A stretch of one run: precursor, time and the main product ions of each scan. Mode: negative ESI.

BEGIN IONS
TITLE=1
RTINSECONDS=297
255.200 999
END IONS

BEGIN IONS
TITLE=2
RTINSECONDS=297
288.290 999
END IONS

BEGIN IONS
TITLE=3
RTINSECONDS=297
241.200 999
END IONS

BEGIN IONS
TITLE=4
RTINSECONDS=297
241.000 999
END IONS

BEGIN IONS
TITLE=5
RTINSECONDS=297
255.200 999
END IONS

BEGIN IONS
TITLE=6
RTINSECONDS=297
255.200 999
END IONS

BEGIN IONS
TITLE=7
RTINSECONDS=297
255.200 999
END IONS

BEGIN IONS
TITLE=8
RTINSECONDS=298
255.200 999
END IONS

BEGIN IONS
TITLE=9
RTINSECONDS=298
288.290 999
END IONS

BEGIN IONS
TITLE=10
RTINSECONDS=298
241.200 999
END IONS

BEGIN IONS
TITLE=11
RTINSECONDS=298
241.000 999
END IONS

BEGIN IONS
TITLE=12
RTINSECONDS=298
255.200 999
END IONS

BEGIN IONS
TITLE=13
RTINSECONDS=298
255.200 999
END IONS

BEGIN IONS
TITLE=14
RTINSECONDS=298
255.200 999
END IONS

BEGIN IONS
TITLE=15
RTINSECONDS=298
255.200 999
END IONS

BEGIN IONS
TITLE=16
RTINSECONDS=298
288.290 999
END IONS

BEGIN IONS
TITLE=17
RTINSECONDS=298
241.200 999
END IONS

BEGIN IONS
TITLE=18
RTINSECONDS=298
241.000 999
END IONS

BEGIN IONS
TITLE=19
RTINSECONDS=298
255.200 999
END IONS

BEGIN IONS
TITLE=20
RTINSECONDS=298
255.200 999
END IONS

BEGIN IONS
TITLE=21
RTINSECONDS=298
255.200 999
END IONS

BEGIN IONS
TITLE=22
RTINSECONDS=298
255.200 999
END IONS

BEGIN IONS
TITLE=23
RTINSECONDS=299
288.290 999
END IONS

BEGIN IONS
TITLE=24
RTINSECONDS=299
241.200 999
END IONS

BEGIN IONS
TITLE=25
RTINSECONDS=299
241.000 999
END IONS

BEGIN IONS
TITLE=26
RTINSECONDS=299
255.200 999
END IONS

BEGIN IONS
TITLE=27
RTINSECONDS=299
255.200 999
END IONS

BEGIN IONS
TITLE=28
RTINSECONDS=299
255.200 999
END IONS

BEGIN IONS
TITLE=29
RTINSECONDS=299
255.200 999
END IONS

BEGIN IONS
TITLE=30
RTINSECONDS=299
288.290 999
END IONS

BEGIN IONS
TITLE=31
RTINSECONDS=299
241.200 999
END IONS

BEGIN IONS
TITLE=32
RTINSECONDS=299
241.000 999
END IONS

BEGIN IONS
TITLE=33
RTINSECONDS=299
255.200 999
END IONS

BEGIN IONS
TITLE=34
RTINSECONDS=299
255.200 999
END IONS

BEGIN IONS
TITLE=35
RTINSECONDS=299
255.200 999
END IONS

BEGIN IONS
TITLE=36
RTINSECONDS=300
255.200 999
END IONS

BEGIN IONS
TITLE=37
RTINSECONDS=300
288.290 999
END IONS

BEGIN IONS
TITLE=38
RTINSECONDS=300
241.200 999
END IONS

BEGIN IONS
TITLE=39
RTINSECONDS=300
241.000 999
END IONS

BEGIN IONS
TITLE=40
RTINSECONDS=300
255.200 999
END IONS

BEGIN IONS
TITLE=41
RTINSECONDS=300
255.200 999
END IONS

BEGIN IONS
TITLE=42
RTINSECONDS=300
255.200 999
END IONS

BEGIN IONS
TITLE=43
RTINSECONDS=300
255.200 999
END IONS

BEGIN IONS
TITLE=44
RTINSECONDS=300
288.290 999
END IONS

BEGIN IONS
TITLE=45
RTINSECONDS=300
241.200 999
END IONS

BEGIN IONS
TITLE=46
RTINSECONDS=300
241.000 999
END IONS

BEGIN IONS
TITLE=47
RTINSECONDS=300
255.200 999
END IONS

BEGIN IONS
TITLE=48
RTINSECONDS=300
255.200 999
END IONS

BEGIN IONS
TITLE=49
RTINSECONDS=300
255.200 999
END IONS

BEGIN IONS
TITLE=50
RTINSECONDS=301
255.200 999
END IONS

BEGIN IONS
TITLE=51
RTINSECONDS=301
288.290 999
END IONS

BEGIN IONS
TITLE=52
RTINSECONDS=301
241.200 999
END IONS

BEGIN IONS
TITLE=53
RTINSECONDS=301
241.000 999
END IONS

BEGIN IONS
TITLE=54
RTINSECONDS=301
255.200 999
END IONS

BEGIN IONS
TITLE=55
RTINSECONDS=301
255.200 999
END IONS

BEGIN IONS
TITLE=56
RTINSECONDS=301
255.200 999
END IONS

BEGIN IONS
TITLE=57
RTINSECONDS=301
255.200 999
END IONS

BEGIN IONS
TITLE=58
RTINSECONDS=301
288.290 999
END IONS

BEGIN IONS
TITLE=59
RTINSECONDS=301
241.200 999
END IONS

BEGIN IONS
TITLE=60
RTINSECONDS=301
241.000 999
END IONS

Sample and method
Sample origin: Mus musculus
Instrument: Agilent 6460 QQQ
Sample: treatment: MED1 low-complexity domain with 150 nM RNA; material: liver metabolite extract with MED1 condensates; extract: no heat step; metabolite timing: added before incubation; fraction: input; method: standard dilution 1 in 20
Title: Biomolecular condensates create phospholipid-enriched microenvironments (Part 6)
